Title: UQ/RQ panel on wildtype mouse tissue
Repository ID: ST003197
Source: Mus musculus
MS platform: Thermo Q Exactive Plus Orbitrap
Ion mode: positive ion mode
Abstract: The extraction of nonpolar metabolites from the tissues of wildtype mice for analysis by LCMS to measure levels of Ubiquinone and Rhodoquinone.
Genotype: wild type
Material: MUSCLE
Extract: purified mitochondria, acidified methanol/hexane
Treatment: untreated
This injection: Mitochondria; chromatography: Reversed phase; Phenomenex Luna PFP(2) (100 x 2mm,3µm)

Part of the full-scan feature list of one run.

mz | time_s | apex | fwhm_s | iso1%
790.720 | 306 | 2.5e4 | 14 | -
657.583 | 306 | 2.5e4 | 4 | -
776.573 | 306 | 2.3e4 | 4 | 80
720.674 | 306 | 2.0e4 | 10 | -
846.749 | 306 | 2.0e4 | 10 | -
873.735 | 306 | 1.9e4 | 5 | -
764.564 | 306 | 1.7e4 | 7 | -
807.719 | 306 | 1.6e4 | 2 | -
989.677 | 306 | 1.4e4 | 6 | -
701.602 | 306 | 1.4e4 | 11 | -
902.724 | 306 | 4.2e4 | 8 | 67
738.550 | 306 | 2.9e4 | 6 | -
792.582 | 306 | 2.8e4 | 9 | -
769.657 | 306 | 2.7e4 | 6 | -
955.768 | 306 | 2.3e4 | 4 | -
693.464 | 306 | 1.4e4 | 7 | -
644.602 | 307 | 3.3e4 | 7 | -
688.640 | 307 | 2.7e4 | 3 | -
720.544 | 307 | 2.6e4 | 3 | -
739.565 | 307 | 2.3e4 | 3 | -
732.530 | 307 | 2.0e4 | 5 | -
773.650 | 307 | 1.8e4 | 6 | -
708.629 | 308 | 4.8e4 | 4 | 45
827.730 | 308 | 4.6e4 | 2 | -
785.640 | 308 | 4.6e4 | 7 | -
761.665 | 308 | 3.8e4 | 3 | -
713.582 | 308 | 3.2e4 | 6 | -
757.671 | 308 | 3.2e4 | 6 | 43
901.709 | 308 | 3.1e4 | 9 | -
722.666 | 308 | 3.0e4 | 9 | 55
913.217 | 308 | 2.7e4 | 6 | -
833.731 | 308 | 2.4e4 | 6 | -
748.547 | 308 | 2.4e4 | 17 | -
752.702 | 308 | 2.0e4 | 13 | -
849.656 | 308 | 1.6e4 | 5 | -
806.693 | 308 | 4.7e4 | 4 | -
812.661 | 308 | 4.3e4 | 4 | -
832.707 | 308 | 4.1e4 | 7 | -
780.688 | 308 | 3.7e4 | 7 | -
837.641 | 308 | 3.0e4 | 3 | -
635.567 | 308 | 1.9e4 | 4 | -
746.564 | 308 | 1.4e4 | 4 | -
691.516 | 308 | 1.3e4 | 5 | -
641.588 | 309 | 5.0e4 | 10 | -
744.585 | 309 | 4.6e4 | 3 | -
688.646 | 309 | 4.6e4 | 5 | 43
815.679 | 309 | 3.8e4 | 6 | -
859.720 | 309 | 3.1e4 | 15 | -
689.645 | 309 | 2.7e4 | 4 | 62
796.678 | 309 | 1.5e4 | 2 | -
724.516 | 309 | 1.4e4 | 13 | -
749.703 | 309 | 1.3e4 | 6 | -
949.946 | 310 | 4.3e4 | 2 | -
727.582 | 310 | 3.4e4 | 4 | -
683.635 | 310 | 2.3e4 | 8 | -
728.572 | 310 | 2.2e4 | 3 | -
775.583 | 310 | 1.8e4 | 7 | -
741.642 | 310 | 1.6e4 | 3 | -
776.460 | 310 | 1.5e4 | 4 | -
712.646 | 310 | 1.4e4 | 2 | -
601.578 | 310 | 1.3e4 | 9 | -
966.762 | 310 | 4.9e4 | 6 | -
931.701 | 310 | 2.9e4 | 5 | -
687.561 | 310 | 2.8e4 | 8 | -
848.779 | 310 | 2.5e4 | 9 | -
682.610 | 310 | 2.4e4 | 5 | -
619.609 | 310 | 1.9e4 | 7 | -
660.599 | 310 | 1.5e4 | 11 | -
774.587 | 310 | 1.3e4 | 6 | -
935.690 | 311 | 4.7e4 | 4 | -
923.756 | 311 | 4.5e4 | 12 | -
813.671 | 311 | 4.1e4 | 3 | -
668.623 | 311 | 3.8e4 | 34 | -
798.681 | 311 | 3.4e4 | 7 | -
706.676 | 311 | 3.4e4 | 12 | -
635.461 | 311 | 3.0e4 | 20 | 30
810.716 | 311 | 2.9e4 | 9 | -
734.695 | 311 | 2.7e4 | 14 | 61
754.663 | 311 | 2.6e4 | 7 | -
956.760 | 311 | 2.4e4 | 9 | -
605.530 | 311 | 2.3e4 | 4 | -
942.240 | 311 | 2.3e4 | 6 | -
683.625 | 311 | 2.2e4 | 7 | -
704.517 | 311 | 2.0e4 | 47 | -
792.736 | 311 | 1.9e4 | 10 | -
746.687 | 311 | 1.9e4 | 8 | 72
677.485 | 311 | 1.7e4 | 8 | -
703.529 | 311 | 1.7e4 | 12 | -
987.678 | 311 | 1.6e4 | 4 | -
706.507 | 311 | 1.5e4 | 23 | -
765.702 | 311 | 1.3e4 | 14 | -
757.462 | 311 | 1.2e4 | 4 | -
777.697 | 311 | 4.8e4 | 6 | -
992.770 | 311 | 4.5e4 | 4 | 90
778.693 | 311 | 4.3e4 | 7 | -
817.471 | 311 | 3.3e4 | 11 | -
676.668 | 311 | 2.6e4 | 5 | -
766.683 | 311 | 2.3e4 | 3 | -
664.645 | 311 | 2.2e4 | 25 | -
639.653 | 311 | 2.1e4 | 5 | -
